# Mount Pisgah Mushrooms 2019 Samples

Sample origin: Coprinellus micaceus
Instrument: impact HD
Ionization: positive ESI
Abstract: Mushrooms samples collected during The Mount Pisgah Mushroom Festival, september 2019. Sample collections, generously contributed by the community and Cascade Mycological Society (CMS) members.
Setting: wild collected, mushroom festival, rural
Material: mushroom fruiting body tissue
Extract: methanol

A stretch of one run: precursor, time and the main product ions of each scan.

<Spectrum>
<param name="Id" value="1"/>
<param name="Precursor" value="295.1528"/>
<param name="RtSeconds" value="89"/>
<peak_mz>86.067 91.025 118.039 119.023 120.026 120.055 121.039 136.051 137.055 189.055</peak_mz>
<rel>2 16 2 21 2 3 1 100 8 3</rel>
</Spectrum>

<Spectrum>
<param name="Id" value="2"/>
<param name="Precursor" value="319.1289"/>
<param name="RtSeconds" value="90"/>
<peak_mz>130.040 144.057 146.037 159.069 169.056 170.039 171.070 188.051 239.065 243.061</peak_mz>
<rel>50 13 46 26 14 21 16 100 11 18</rel>
</Spectrum>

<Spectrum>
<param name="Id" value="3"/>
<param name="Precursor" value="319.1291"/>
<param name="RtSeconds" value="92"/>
<peak_mz>130.040 146.037 159.069 169.056 170.038 171.071 188.051 189.054 239.064 243.060</peak_mz>
<rel>46 46 29 12 22 11 100 11 10 17</rel>
</Spectrum>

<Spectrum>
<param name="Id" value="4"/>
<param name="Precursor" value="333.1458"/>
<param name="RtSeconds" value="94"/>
<peak_mz>84.014 130.040 132.055 146.037 159.070 170.039 188.051 200.109 270.111 315.133</peak_mz>
<rel>17 28 17 27 35 23 100 15 18 26</rel>
</Spectrum>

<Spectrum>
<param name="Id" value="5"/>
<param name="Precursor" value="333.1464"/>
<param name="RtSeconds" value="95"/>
<peak_mz>83.030 84.014 130.040 132.057 146.037 159.069 170.038 188.051 270.109 315.132</peak_mz>
<rel>12 17 24 15 25 30 13 100 19 26</rel>
</Spectrum>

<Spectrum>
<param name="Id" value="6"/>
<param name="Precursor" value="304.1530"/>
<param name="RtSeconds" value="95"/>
<peak_mz>72.049 130.040 144.057 146.037 159.069 170.039 188.051 189.054 202.025 205.078</peak_mz>
<rel>5 7 12 40 11 6 100 9 19 10</rel>
</Spectrum>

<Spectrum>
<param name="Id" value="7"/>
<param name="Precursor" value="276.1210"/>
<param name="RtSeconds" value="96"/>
<peak_mz>118.039 130.040 132.056 144.057 146.036 147.039 159.069 170.039 188.051 189.054</peak_mz>
<rel>9 8 9 23 62 6 15 9 100 10</rel>
</Spectrum>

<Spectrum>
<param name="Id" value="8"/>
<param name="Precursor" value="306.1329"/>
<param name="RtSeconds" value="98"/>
<peak_mz>118.038 130.040 144.057 146.037 159.069 170.039 188.051 189.054 202.025 205.078</peak_mz>
<rel>5 5 10 41 12 5 100 11 17 9</rel>
</Spectrum>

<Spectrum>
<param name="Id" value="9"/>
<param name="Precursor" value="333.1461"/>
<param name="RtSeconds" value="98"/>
<peak_mz>84.015 130.041 132.056 146.037 159.069 170.039 188.051 225.085 270.109 315.133</peak_mz>
<rel>23 27 14 26 35 13 100 14 17 25</rel>
</Spectrum>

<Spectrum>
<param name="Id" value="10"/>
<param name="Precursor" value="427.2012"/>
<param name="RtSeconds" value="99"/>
<peak_mz>120.054 150.068 180.082 198.093 216.106 244.081 343.155 344.158 373.167 391.178</peak_mz>
<rel>18 61 18 31 77 16 100 23 21 28</rel>
</Spectrum>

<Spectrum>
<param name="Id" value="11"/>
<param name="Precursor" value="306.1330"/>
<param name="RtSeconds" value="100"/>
<peak_mz>130.040 132.056 144.057 146.037 159.069 170.039 188.051 189.054 202.025 205.079</peak_mz>
<rel>5 5 13 39 12 6 100 9 16 8</rel>
</Spectrum>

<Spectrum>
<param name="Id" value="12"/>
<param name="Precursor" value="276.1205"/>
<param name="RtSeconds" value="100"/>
<peak_mz>118.039 130.038 132.055 144.057 146.037 147.038 159.070 170.039 188.051 189.054</peak_mz>
<rel>10 12 14 49 79 7 17 12 100 13</rel>
</Spectrum>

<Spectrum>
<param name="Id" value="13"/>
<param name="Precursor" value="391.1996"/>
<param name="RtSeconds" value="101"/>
<peak_mz>116.044 164.085 212.110 229.138 230.122 231.126 242.087 307.153 355.177 373.189</peak_mz>
<rel>8 13 17 7 100 12 6 36 28 6</rel>
</Spectrum>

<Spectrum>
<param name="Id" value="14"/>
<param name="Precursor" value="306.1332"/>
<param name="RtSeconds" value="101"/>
<peak_mz>130.040 132.056 144.057 146.037 159.070 170.039 188.051 189.054 202.025 205.079</peak_mz>
<rel>6 6 14 39 11 6 100 10 14 8</rel>
</Spectrum>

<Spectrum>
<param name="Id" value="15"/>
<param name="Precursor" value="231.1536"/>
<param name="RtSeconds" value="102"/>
<peak_mz>70.033 72.049 86.066 116.045 127.007 143.048 144.056 156.056 158.073 159.073</peak_mz>
<rel>56 56 100 14 41 17 13 12 53 20</rel>
</Spectrum>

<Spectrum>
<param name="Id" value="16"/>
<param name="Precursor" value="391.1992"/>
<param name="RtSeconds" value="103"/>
<peak_mz>116.044 164.085 212.110 230.122 231.125 248.134 307.153 308.156 355.177 373.189</peak_mz>
<rel>10 13 18 100 13 6 36 6 28 6</rel>
</Spectrum>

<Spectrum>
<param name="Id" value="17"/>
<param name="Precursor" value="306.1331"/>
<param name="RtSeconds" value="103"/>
<peak_mz>118.039 130.040 144.057 146.037 159.070 170.039 188.051 189.055 202.025 205.079</peak_mz>
<rel>5 6 10 37 12 5 100 9 21 8</rel>
</Spectrum>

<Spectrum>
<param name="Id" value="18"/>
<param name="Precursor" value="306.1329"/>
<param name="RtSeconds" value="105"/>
<peak_mz>130.039 132.056 144.057 146.036 159.070 170.039 188.051 189.054 202.025 205.078</peak_mz>
<rel>6 7 12 40 14 7 100 10 29 8</rel>
</Spectrum>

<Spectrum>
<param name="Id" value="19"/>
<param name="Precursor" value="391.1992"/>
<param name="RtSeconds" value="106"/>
<peak_mz>116.044 164.085 212.110 230.122 231.125 242.087 307.154 308.156 355.177 373.188</peak_mz>
<rel>11 14 20 100 13 6 35 7 27 6</rel>
</Spectrum>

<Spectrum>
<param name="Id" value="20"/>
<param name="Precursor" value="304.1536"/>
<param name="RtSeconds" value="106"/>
<peak_mz>72.049 130.040 144.057 146.036 159.069 170.038 188.051 189.055 202.024 205.079</peak_mz>
<rel>7 6 12 34 11 6 100 8 25 8</rel>
</Spectrum>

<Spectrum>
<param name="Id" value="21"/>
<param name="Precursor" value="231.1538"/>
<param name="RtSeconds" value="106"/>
<peak_mz>70.033 72.049 86.066 116.044 127.007 130.040 143.051 146.035 158.074 168.059</peak_mz>
<rel>68 72 100 25 28 18 37 15 50 25</rel>
</Spectrum>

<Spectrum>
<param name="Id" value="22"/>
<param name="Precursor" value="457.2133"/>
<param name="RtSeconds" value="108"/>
<peak_mz>136.051 187.056 210.094 214.069 262.094 280.104 373.167 374.170 403.178 421.190</peak_mz>
<rel>61 16 17 25 15 45 100 21 21 27</rel>
</Spectrum>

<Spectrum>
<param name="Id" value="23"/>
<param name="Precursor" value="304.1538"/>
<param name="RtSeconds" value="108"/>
<peak_mz>72.049 86.066 144.057 146.037 159.069 170.040 188.051 189.054 202.024 205.079</peak_mz>
<rel>8 7 12 38 14 7 100 11 13 7</rel>
</Spectrum>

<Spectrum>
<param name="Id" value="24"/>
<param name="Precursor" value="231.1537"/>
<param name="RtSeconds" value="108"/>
<peak_mz>70.032 72.048 74.027 84.050 86.066 116.045 127.006 143.050 158.073 168.059</peak_mz>
<rel>88 66 22 27 100 20 18 40 63 27</rel>
</Spectrum>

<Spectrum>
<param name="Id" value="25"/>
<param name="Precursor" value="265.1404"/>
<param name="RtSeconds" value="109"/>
<peak_mz>70.033 72.049 86.067 103.026 104.026 116.044 120.055 121.058 153.079 166.064</peak_mz>
<rel>4 15 2 9 3 15 100 9 5 7</rel>
</Spectrum>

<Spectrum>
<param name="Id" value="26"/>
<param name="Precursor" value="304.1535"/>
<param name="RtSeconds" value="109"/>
<peak_mz>72.049 86.066 132.056 144.057 146.036 159.070 170.038 188.051 189.054 205.078</peak_mz>
<rel>7 8 7 8 40 16 9 100 9 8</rel>
</Spectrum>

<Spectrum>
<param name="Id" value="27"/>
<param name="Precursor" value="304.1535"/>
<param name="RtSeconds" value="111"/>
<peak_mz>72.049 86.066 130.040 132.056 144.058 146.036 159.069 188.051 189.055 205.078</peak_mz>
<rel>10 10 6 9 13 43 26 100 11 9</rel>
</Spectrum>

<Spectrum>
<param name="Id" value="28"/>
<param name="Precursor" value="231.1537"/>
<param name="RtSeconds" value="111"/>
<peak_mz>70.033 72.049 84.050 86.066 116.044 127.008 130.039 143.050 158.074 168.058</peak_mz>
<rel>48 82 29 95 34 31 40 29 100 26</rel>
</Spectrum>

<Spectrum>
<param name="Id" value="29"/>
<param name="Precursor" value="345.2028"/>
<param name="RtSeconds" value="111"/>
<peak_mz>70.033 72.049 86.066 116.045 127.062 141.078 155.095 169.113 186.103 200.120</peak_mz>
<rel>31 31 100 31 34 47 36 31 72 37</rel>
</Spectrum>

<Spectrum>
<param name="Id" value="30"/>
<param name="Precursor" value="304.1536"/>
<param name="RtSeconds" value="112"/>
<peak_mz>72.049 86.067 132.056 144.057 146.036 159.069 170.038 188.051 189.054 205.079</peak_mz>
<rel>10 9 11 14 39 26 8 100 9 10</rel>
</Spectrum>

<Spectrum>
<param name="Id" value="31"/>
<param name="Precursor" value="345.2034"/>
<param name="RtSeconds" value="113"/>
<peak_mz>70.032 86.066 116.044 127.062 141.078 155.095 169.077 175.096 186.103 200.119</peak_mz>
<rel>44 100 47 43 69 36 41 29 52 42</rel>
</Spectrum>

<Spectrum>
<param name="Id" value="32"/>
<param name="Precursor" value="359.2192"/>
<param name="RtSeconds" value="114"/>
<peak_mz>72.049 86.066 129.077 143.097 157.073 170.039 171.090 183.092 197.110 199.088</peak_mz>
<rel>27 100 56 26 24 23 31 30 26 23</rel>
</Spectrum>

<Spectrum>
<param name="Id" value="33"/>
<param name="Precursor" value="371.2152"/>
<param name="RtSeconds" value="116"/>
<peak_mz>70.034 86.066 127.061 129.076 155.059 178.052 179.055 197.109 238.078 239.081</peak_mz>
<rel>6 8 29 6 29 100 9 7 40 6</rel>
</Spectrum>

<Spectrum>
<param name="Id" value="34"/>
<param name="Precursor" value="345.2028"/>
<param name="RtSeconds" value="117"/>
<peak_mz>70.032 86.066 116.043 127.061 141.079 155.096 169.112 181.077 186.103 200.119</peak_mz>
<rel>41 100 34 41 72 40 38 38 56 59</rel>
</Spectrum>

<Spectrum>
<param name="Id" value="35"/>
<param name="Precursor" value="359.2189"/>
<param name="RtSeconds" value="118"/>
<peak_mz>70.033 86.066 116.044 129.076 157.074 159.069 170.038 183.095 197.109 243.119</peak_mz>
<rel>32 100 28 43 25 29 23 49 33 23</rel>
</Spectrum>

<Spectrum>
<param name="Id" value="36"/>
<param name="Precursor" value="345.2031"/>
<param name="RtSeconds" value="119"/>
<peak_mz>70.033 72.049 86.066 127.061 141.078 169.075 169.112 181.076 186.104 200.121</peak_mz>
<rel>42 33 100 34 64 32 33 34 46 43</rel>
</Spectrum>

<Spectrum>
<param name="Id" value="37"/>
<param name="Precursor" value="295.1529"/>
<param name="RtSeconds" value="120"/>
<peak_mz>86.067 91.025 92.029 118.039 119.023 120.026 120.055 121.039 136.051 137.055</peak_mz>
<rel>2 18 2 2 20 2 2 2 100 7</rel>
</Spectrum>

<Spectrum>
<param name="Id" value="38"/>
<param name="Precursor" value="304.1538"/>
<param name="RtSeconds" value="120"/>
<peak_mz>86.066 130.040 132.056 144.057 146.036 159.069 170.039 188.051 189.054 205.079</peak_mz>
<rel>11 13 27 20 36 63 14 100 11 10</rel>
</Spectrum>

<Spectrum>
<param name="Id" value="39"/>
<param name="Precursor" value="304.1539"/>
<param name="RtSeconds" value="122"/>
<peak_mz>72.049 130.040 132.056 144.057 146.037 159.069 170.039 188.051 189.054 205.078</peak_mz>
<rel>11 17 28 30 37 75 21 100 10 12</rel>
</Spectrum>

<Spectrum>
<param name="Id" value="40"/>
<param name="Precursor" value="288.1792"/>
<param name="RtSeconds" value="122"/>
<peak_mz>70.033 72.049 84.051 86.067 116.044 129.078 143.094 144.057 156.057 211.068</peak_mz>
<rel>14 46 16 93 16 100 65 17 14 13</rel>
</Spectrum>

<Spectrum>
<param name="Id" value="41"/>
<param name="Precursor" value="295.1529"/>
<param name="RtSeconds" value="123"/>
<peak_mz>86.066 91.025 92.028 118.039 119.023 120.026 120.055 121.039 136.051 137.055</peak_mz>
<rel>2 18 1 3 21 2 3 2 100 7</rel>
</Spectrum>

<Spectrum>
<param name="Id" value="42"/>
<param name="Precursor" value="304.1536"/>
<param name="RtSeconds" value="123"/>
<peak_mz>72.049 130.040 132.056 144.057 146.036 159.070 170.039 188.051 189.055 205.079</peak_mz>
<rel>8 15 29 29 37 73 17 100 10 10</rel>
</Spectrum>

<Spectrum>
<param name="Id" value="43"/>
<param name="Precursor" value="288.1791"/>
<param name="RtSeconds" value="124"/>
<peak_mz>72.048 86.067 110.044 116.044 120.054 129.077 143.094 144.058 183.073 211.068</peak_mz>
<rel>27 77 12 21 13 100 57 19 13 15</rel>
</Spectrum>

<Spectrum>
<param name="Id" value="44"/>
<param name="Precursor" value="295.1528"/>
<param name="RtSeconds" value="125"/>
<peak_mz>86.066 91.025 92.028 118.039 119.023 120.026 120.054 121.039 136.051 137.055</peak_mz>
<rel>2 18 2 2 20 1 4 1 100 7</rel>
</Spectrum>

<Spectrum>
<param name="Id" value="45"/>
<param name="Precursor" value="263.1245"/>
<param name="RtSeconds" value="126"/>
<peak_mz>70.033 72.049 93.041 103.026 116.044 117.047 120.055 121.058 166.064</peak_mz>
<rel>6 4 2 12 23 1 100 7 1</rel>
</Spectrum>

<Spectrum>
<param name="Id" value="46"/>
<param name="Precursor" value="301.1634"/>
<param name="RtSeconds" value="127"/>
<peak_mz>86.066 132.056 143.094 144.057 146.037 157.111 158.095 159.070 188.051 205.079</peak_mz>
<rel>23 20 14 25 19 20 100 67 95 22</rel>
</Spectrum>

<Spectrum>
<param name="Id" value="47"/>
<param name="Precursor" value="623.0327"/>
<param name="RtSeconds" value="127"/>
<peak_mz>331.943 393.963 413.969 415.967 455.984 475.991 477.984 540.004 558.014 623.033</peak_mz>
<rel>9 20 11 10 15 18 34 86 27 100</rel>
</Spectrum>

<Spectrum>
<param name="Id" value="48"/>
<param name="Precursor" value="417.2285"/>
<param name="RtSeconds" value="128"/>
<peak_mz>72.049 86.066 107.021 116.044 127.007 143.094 159.068 170.039 201.105 315.105</peak_mz>
<rel>29 63 41 34 45 44 41 32 28 100</rel>
</Spectrum>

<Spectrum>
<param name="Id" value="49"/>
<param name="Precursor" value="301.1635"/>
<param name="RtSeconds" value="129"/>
<peak_mz>86.067 132.056 143.094 144.057 146.037 157.111 158.095 159.070 188.051 205.079</peak_mz>
<rel>26 17 18 24 20 25 92 66 100 22</rel>
</Spectrum>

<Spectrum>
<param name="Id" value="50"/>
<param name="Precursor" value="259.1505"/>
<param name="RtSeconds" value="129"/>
<peak_mz>70.033 84.050 86.066 93.042 103.026 110.045 116.044 120.055 129.078 130.061</peak_mz>
<rel>8 6 3 2 14 2 22 100 3 2</rel>
</Spectrum>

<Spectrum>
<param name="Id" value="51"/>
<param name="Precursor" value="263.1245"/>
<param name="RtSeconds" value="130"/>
<peak_mz>70.033 93.040 103.026 104.030 116.044 117.047 120.055 121.058</peak_mz>
<rel>7 2 13 1 24 1 100 8</rel>
</Spectrum>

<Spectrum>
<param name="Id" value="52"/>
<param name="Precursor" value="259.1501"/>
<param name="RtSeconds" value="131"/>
<peak_mz>70.033 84.051 86.066 91.025 93.041 103.026 116.044 120.055 129.077 130.061</peak_mz>
<rel>7 6 3 2 3 16 22 100 4 2</rel>
</Spectrum>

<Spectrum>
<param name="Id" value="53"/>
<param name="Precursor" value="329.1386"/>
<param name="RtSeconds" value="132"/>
<peak_mz>70.034 86.066 91.025 103.026 110.044 116.045 119.023 120.055 121.058 136.051</peak_mz>
<rel>9 18 11 10 9 14 17 89 10 100</rel>
</Spectrum>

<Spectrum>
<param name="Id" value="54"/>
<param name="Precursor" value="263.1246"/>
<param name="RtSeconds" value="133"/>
<peak_mz>70.033 93.041 103.026 116.044 117.047 120.055 121.058</peak_mz>
<rel>7 2 12 25 1 100 8</rel>
</Spectrum>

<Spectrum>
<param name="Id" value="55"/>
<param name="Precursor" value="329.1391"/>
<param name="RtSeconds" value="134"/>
<peak_mz>86.066 91.025 103.026 116.044 119.023 120.055 121.057 136.051 165.032 173.107</peak_mz>
<rel>10 10 6 7 14 100 8 87 6 7</rel>
</Spectrum>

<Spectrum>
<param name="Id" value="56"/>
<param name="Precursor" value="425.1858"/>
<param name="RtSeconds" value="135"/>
<peak_mz>116.044 120.054 198.072 246.097 263.124 264.109 265.111 341.140 342.143 389.163</peak_mz>
<rel>25 20 20 21 16 100 16 70 15 57</rel>
</Spectrum>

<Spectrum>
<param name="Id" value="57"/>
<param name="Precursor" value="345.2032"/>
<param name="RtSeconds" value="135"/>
<peak_mz>72.049 86.067 110.044 116.044 127.061 132.077 141.078 152.049 169.075 186.103</peak_mz>
<rel>35 64 23 20 59 41 76 28 57 100</rel>
</Spectrum>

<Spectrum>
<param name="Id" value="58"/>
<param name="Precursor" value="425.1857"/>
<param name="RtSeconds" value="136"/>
<peak_mz>116.044 120.055 198.073 246.097 263.124 264.109 265.113 341.140 342.143 389.163</peak_mz>
<rel>22 20 23 17 15 100 17 70 15 56</rel>
</Spectrum>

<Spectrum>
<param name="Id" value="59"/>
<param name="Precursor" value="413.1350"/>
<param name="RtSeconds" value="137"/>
<peak_mz>70.033 86.067 110.044 116.044 136.037 137.040 143.094 162.019 163.022 281.086</peak_mz>
<rel>6 9 7 7 100 7 6 64 7 26</rel>
</Spectrum>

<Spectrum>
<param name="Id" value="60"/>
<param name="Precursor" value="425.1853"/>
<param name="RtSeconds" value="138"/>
<peak_mz>116.044 120.055 198.072 246.097 263.124 264.109 265.112 341.140 342.142 389.163</peak_mz>
<rel>23 23 23 18 15 100 17 71 16 54</rel>
</Spectrum>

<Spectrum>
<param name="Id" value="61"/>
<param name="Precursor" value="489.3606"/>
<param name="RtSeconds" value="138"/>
<peak_mz>86.066 132.077 136.052 230.122 245.170 246.174 263.161 280.105 311.185 407.152</peak_mz>
<rel>75 8 7 10 100 14 8 8 9 14</rel>
</Spectrum>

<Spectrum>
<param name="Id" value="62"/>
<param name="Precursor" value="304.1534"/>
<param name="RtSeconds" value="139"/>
<peak_mz>72.049 130.041 132.056 144.057 146.037 159.070 170.039 188.051 189.054 205.078</peak_mz>
<rel>11 9 24 26 39 58 14 100 10 10</rel>
</Spectrum>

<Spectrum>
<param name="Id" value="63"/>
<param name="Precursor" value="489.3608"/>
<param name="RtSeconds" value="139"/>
<peak_mz>86.066 132.077 136.052 216.106 230.122 245.171 246.173 263.161 280.104 407.153</peak_mz>
<rel>86 13 13 15 16 100 17 15 13 24</rel>
</Spectrum>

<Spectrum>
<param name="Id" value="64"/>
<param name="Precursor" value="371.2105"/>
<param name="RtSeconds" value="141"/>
<peak_mz>96.016 110.044 129.077 164.085 168.081 194.098 196.115 210.095 212.110 323.185</peak_mz>
<rel>20 16 35 100 22 21 25 21 71 39</rel>
</Spectrum>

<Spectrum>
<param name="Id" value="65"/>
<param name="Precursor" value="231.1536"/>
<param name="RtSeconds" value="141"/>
<peak_mz>70.033 72.049 84.050 86.067 103.027 107.022 110.044 127.007 158.073 181.077</peak_mz>
<rel>87 100 63 100 80 54 46 49 65 57</rel>
</Spectrum>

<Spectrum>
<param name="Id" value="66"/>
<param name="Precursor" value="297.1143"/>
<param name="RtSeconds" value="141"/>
<peak_mz>86.067 91.025 103.026 110.044 119.023 120.055 121.058 129.077 136.051 137.055</peak_mz>
<rel>8 12 10 6 15 100 8 3 77 7</rel>
</Spectrum>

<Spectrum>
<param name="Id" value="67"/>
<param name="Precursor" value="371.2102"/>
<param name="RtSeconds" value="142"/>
<peak_mz>86.066 96.016 129.078 164.086 168.080 194.098 196.114 210.095 212.110 323.185</peak_mz>
<rel>19 19 26 100 21 20 22 19 64 41</rel>
</Spectrum>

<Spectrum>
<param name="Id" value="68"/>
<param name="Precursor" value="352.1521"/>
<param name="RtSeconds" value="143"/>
<peak_mz>70.033 86.067 110.044 116.044 120.055 129.077 136.038 195.094 202.090 220.102</peak_mz>
<rel>14 14 14 12 21 12 100 11 17 70</rel>
</Spectrum>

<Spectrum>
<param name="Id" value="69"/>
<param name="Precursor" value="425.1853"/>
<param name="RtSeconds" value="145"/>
<peak_mz>116.044 120.055 198.073 246.097 263.124 264.109 265.112 341.140 342.143 389.163</peak_mz>
<rel>19 18 21 18 16 100 17 69 15 56</rel>
</Spectrum>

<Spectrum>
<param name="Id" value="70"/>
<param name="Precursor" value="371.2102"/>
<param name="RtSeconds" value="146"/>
<peak_mz>72.049 86.066 110.044 116.044 129.077 136.051 164.085 210.096 212.110 323.186</peak_mz>
<rel>29 34 34 53 83 33 100 24 64 50</rel>
</Spectrum>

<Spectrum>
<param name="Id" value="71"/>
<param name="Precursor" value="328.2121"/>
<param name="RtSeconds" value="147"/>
<peak_mz>70.033 86.066 91.025 119.023 120.055 136.051 137.055 169.112 215.121 229.138</peak_mz>
<rel>22 21 17 22 15 100 12 11 48 25</rel>
</Spectrum>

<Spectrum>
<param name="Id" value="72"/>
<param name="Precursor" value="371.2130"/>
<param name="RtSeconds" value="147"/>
<peak_mz>72.049 86.067 110.044 116.044 129.077 136.050 157.075 159.069 164.085 212.110</peak_mz>
<rel>46 40 36 100 79 28 60 29 51 42</rel>
</Spectrum>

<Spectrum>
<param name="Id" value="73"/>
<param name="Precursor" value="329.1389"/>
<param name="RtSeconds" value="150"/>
<peak_mz>70.033 86.067 91.025 119.023 120.055 136.051 137.055 166.064 215.122 229.138</peak_mz>
<rel>3 4 12 17 11 100 8 3 3 4</rel>
</Spectrum>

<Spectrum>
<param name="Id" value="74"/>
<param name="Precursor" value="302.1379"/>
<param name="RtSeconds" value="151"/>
<peak_mz>114.028 116.044 130.040 132.056 142.041 144.057 158.095 159.070 160.073 170.039</peak_mz>
<rel>8 6 13 37 9 11 16 100 9 20</rel>
</Spectrum>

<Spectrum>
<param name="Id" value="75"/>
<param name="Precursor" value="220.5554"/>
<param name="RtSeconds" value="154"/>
<peak_mz>125.999 132.056 155.021 159.071 160.053 169.020 184.043 212.040 213.048 216.017</peak_mz>
<rel>26 17 57 16 81 100 24 54 61 18</rel>
</Spectrum>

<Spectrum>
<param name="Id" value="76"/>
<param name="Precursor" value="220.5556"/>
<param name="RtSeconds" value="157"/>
<peak_mz>94.023 120.055 125.999 155.021 169.020 184.043 185.028 212.040 213.048 216.018</peak_mz>
<rel>13 15 36 59 100 36 17 77 54 18</rel>
</Spectrum>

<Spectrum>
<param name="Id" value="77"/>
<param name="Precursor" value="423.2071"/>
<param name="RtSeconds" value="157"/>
<peak_mz>86.066 116.045 120.055 136.052 164.086 183.129 185.078 212.111 230.123 357.171</peak_mz>
<rel>62 48 99 88 89 51 43 55 100 50</rel>
</Spectrum>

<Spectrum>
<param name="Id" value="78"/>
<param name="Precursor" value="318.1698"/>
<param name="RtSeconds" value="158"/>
<peak_mz>86.067 120.055 132.056 144.057 146.037 159.070 170.039 188.051 189.054 205.079</peak_mz>
<rel>29 6 5 12 34 10 7 100 10 11</rel>
</Spectrum>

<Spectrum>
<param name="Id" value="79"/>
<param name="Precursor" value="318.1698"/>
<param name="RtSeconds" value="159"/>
<peak_mz>86.066 120.054 144.057 146.037 157.111 159.069 170.039 188.051 189.054 205.079</peak_mz>
<rel>34 5 13 31 5 12 5 100 9 10</rel>
</Spectrum>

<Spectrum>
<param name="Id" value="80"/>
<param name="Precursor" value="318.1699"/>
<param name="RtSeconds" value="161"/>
<peak_mz>86.067 132.056 144.057 146.037 157.111 159.069 170.039 188.051 189.054 205.079</peak_mz>
<rel>41 5 14 31 8 11 5 100 10 10</rel>
</Spectrum>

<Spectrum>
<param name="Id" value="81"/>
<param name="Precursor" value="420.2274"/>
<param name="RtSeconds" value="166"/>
<peak_mz>72.049 84.014 120.055 126.030 127.033 127.061 155.059 179.098 217.137 278.173</peak_mz>
<rel>13 33 12 100 8 18 24 12 45 9</rel>
</Spectrum>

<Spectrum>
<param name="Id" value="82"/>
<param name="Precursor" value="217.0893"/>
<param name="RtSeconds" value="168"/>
<peak_mz>83.019 99.015 101.032 111.017 113.033 127.051 130.040 137.034 155.048 173.060</peak_mz>
<rel>35 8 17 63 19 14 7 6 100 47</rel>
</Spectrum>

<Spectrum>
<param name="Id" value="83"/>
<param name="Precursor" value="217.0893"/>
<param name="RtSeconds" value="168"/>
<peak_mz>83.019 99.016 101.031 111.017 113.032 127.050 155.048 156.053 173.059 217.090</peak_mz>
<rel>39 7 19 63 14 18 100 6 36 7</rel>
</Spectrum>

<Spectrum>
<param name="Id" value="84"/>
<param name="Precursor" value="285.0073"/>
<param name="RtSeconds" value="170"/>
<peak_mz>65.006 92.020 93.024 108.017 109.020 110.035 120.029 129.992 155.989 156.992</peak_mz>
<rel>4 72 5 100 4 6 3 10 76 5</rel>
</Spectrum>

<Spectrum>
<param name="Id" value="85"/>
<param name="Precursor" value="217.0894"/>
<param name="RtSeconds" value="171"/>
<peak_mz>83.019 99.015 101.032 111.017 113.033 120.055 127.052 155.047 173.060 174.067</peak_mz>
<rel>56 20 18 88 19 20 14 100 38 11</rel>
</Spectrum>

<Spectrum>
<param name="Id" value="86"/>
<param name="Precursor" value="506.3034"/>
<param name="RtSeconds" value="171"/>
<peak_mz>164.085 198.094 216.106 230.122 263.161 291.157 293.173 311.185 422.258 452.270</peak_mz>
<rel>23 25 46 55 100 32 32 27 49 26</rel>
</Spectrum>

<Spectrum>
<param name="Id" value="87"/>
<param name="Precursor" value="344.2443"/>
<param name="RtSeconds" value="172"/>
<peak_mz>72.049 86.066 132.077 170.060 183.129 185.145 199.161 200.109 213.142 245.170</peak_mz>
<rel>25 100 9 7 8 58 12 10 8 14</rel>
</Spectrum>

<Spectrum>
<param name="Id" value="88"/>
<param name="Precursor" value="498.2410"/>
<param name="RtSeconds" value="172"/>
<peak_mz>84.014 86.066 120.055 126.030 136.051 137.055 204.068 243.116 295.153 296.156</peak_mz>
<rel>14 9 8 52 100 9 5 5 36 7</rel>
</Spectrum>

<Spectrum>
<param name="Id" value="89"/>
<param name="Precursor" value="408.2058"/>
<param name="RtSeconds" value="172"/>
<peak_mz>86.066 116.044 120.055 159.069 166.065 170.039 215.122 230.122 277.104 323.185</peak_mz>
<rel>94 29 100 62 67 31 41 33 30 29</rel>
</Spectrum>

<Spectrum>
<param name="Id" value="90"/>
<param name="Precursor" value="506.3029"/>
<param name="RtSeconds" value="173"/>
<peak_mz>86.067 120.054 198.093 216.105 230.122 263.161 291.157 293.174 311.185 422.258</peak_mz>
<rel>30 26 29 27 85 100 27 34 48 38</rel>
</Spectrum>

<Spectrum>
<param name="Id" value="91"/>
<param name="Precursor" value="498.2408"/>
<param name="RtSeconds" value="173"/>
<peak_mz>84.014 120.055 126.030 132.078 136.051 137.054 204.068 249.144 295.153 296.156</peak_mz>
<rel>14 5 48 4 100 10 4 4 33 6</rel>
</Spectrum>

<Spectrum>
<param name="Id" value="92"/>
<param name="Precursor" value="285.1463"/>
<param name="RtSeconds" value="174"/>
<peak_mz>103.026 107.022 137.083 138.086 149.084 150.091 193.078 194.086 239.136 285.147</peak_mz>
<rel>6 4 45 3 9 4 7 9 3 100</rel>
</Spectrum>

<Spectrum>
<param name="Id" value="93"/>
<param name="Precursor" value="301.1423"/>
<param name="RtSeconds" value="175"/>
<peak_mz>86.067 115.027 117.043 130.040 142.041 143.049 144.057 145.060 170.039 188.109</peak_mz>
<rel>5 5 7 26 8 6 100 8 42 7</rel>
</Spectrum>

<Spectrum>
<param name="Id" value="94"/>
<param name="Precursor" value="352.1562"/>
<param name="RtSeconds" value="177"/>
<peak_mz>86.066 103.026 120.055 121.058 146.037 158.095 159.070 188.051 189.054 205.079</peak_mz>
<rel>8 7 100 9 22 13 9 68 7 7</rel>
</Spectrum>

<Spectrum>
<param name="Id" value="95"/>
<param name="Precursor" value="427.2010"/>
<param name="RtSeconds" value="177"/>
<peak_mz>86.067 120.055 134.072 144.057 162.070 163.073 264.109 265.140 307.154 343.155</peak_mz>
<rel>9 50 12 9 100 13 10 10 16 8</rel>
</Spectrum>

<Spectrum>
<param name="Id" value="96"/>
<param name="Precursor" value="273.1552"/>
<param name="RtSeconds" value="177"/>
<peak_mz>70.033 72.049 86.067 112.085 114.065 130.040 158.095 159.098 202.067 273.153</peak_mz>
<rel>4 5 13 19 6 5 33 4 8 100</rel>
</Spectrum>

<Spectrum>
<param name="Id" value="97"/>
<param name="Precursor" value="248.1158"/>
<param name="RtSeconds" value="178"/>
<peak_mz>67.022 75.991 88.976 109.074 121.039 122.001 127.086 159.061 160.064 161.059</peak_mz>
<rel>4 4 13 16 4 5 8 100 8 4</rel>
</Spectrum>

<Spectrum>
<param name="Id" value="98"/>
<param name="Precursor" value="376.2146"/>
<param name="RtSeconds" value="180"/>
<peak_mz>70.033 86.067 120.055 125.999 168.044 185.078 200.073 217.118 229.138 263.125</peak_mz>
<rel>25 21 100 20 23 58 45 20 41 74</rel>
</Spectrum>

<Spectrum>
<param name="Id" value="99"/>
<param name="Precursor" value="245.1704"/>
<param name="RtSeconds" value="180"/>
<peak_mz>70.033 84.050 86.066 125.999 127.006 197.111 214.117 215.065 216.050 243.060</peak_mz>
<rel>10 8 100 9 12 17 11 34 9 39</rel>
</Spectrum>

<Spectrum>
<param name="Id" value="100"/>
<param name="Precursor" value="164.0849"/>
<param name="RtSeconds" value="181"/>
<peak_mz>77.008 79.024 103.027 104.030 105.018 105.042 106.045 118.037 120.055 149.083</peak_mz>
<rel>12 19 38 5 8 100 10 3 17 2</rel>
</Spectrum>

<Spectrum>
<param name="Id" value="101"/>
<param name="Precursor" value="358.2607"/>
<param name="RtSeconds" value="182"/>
<peak_mz>84.051 86.066 87.070 120.055 132.076 199.162 200.072 200.165 227.158 245.170</peak_mz>
<rel>3 100 7 3 5 49 3 5 5 14</rel>
</Spectrum>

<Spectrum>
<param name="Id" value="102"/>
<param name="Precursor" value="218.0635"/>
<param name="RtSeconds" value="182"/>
<peak_mz>125.082 132.020 144.057 154.043 155.044 157.031 172.055 173.059 200.053 218.062</peak_mz>
<rel>5 5 29 5 9 5 100 11 8 5</rel>
</Spectrum>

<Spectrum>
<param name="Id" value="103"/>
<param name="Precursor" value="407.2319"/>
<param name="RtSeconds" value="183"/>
<peak_mz>86.067 120.055 128.082 129.085 164.086 174.092 230.123 245.171 287.184 323.186</peak_mz>
<rel>17 9 100 10 6 7 21 7 19 11</rel>
</Spectrum>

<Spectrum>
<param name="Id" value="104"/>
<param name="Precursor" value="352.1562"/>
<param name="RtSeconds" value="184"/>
<peak_mz>120.055 130.040 132.056 137.083 144.058 146.037 159.070 170.039 179.098 350.234</peak_mz>
<rel>26 26 23 49 25 19 70 24 100 41</rel>
</Spectrum>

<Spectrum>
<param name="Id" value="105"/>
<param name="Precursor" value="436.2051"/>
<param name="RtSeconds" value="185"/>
<peak_mz>115.990 120.055 127.087 130.025 159.062 161.077 162.000 179.028 202.108 287.130</peak_mz>
<rel>12 14 14 20 100 15 53 26 15 23</rel>
</Spectrum>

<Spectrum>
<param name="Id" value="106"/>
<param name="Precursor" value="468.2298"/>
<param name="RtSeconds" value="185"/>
<peak_mz>86.066 110.044 120.055 126.030 130.041 159.070 170.040 185.078 186.085 265.140</peak_mz>
<rel>28 16 100 36 21 41 20 34 14 16</rel>
</Spectrum>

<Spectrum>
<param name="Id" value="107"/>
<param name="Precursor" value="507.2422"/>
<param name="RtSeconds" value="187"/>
<peak_mz>86.066 120.055 126.029 130.040 136.051 144.058 159.069 170.039 185.079 287.127</peak_mz>
<rel>40 46 35 31 51 26 100 33 95 78</rel>
</Spectrum>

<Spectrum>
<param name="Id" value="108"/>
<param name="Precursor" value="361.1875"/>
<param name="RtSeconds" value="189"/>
<peak_mz>86.067 116.008 130.025 134.019 148.089 166.064 184.077 202.088 232.096 250.128</peak_mz>
<rel>49 24 40 25 19 40 58 72 100 24</rel>
</Spectrum>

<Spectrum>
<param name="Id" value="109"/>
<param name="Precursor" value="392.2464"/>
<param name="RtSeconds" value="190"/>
<peak_mz>86.066 120.055 148.088 159.070 166.065 168.044 185.079 199.161 200.073 279.157</peak_mz>
<rel>100 65 10 10 18 25 11 41 24 17</rel>
</Spectrum>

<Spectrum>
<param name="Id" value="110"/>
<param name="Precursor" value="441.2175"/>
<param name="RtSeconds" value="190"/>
<peak_mz>120.055 134.072 144.057 162.069 163.073 197.146 225.143 245.133 321.169 357.172</peak_mz>
<rel>43 14 12 100 13 10 11 20 16 11</rel>
</Spectrum>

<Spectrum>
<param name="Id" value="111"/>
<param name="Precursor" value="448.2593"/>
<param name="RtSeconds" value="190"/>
<peak_mz>84.014 86.067 126.029 132.077 138.031 169.112 193.115 245.170 246.174 306.206</peak_mz>
<rel>32 34 100 7 7 8 12 52 8 8</rel>
</Spectrum>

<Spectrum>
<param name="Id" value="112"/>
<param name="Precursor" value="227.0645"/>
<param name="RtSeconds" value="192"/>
<peak_mz>107.020 127.007 140.026 154.045 167.039 168.041 170.044 181.056 185.051 186.052</peak_mz>
<rel>4 14 12 5 100 13 4 4 70 5</rel>
</Spectrum>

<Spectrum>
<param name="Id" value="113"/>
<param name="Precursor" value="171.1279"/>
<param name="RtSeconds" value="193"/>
<peak_mz>72.013 83.055 89.041 95.054 115.026 116.025 127.028 142.042 144.058 171.128</peak_mz>
<rel>100 17 18 3 4 2 2 3 3 14</rel>
</Spectrum>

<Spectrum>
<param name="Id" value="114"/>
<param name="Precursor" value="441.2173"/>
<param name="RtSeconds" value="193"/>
<peak_mz>105.042 120.055 134.071 144.057 162.069 163.073 264.108 279.157 321.169 357.171</peak_mz>
<rel>6 46 13 10 100 11 10 9 14 10</rel>
</Spectrum>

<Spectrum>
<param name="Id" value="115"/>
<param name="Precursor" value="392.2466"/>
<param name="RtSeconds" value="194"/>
<peak_mz>86.066 120.055 121.058 159.069 166.065 188.051 199.162 230.122 233.149 279.157</peak_mz>
<rel>68 100 8 14 12 11 36 8 20 9</rel>
</Spectrum>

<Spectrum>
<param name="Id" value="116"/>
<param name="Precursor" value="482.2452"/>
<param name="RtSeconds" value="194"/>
<peak_mz>86.067 110.044 120.055 126.029 144.057 156.056 166.064 279.157 301.142 438.290</peak_mz>
<rel>41 53 28 83 38 100 27 45 51 75</rel>
</Spectrum>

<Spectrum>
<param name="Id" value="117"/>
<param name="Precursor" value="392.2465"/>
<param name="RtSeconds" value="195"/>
<peak_mz>86.066 120.055 121.058 159.069 166.064 185.078 199.162 230.122 233.148 245.170</peak_mz>
<rel>38 100 8 8 8 4 13 5 21 5</rel>
</Spectrum>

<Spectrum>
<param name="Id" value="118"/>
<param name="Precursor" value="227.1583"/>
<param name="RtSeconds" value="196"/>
<peak_mz>72.013 86.067 98.068 114.064 154.137 155.140 167.039 182.135 185.051 227.155</peak_mz>
<rel>11 80 11 40 100 9 26 22 13 10</rel>
</Spectrum>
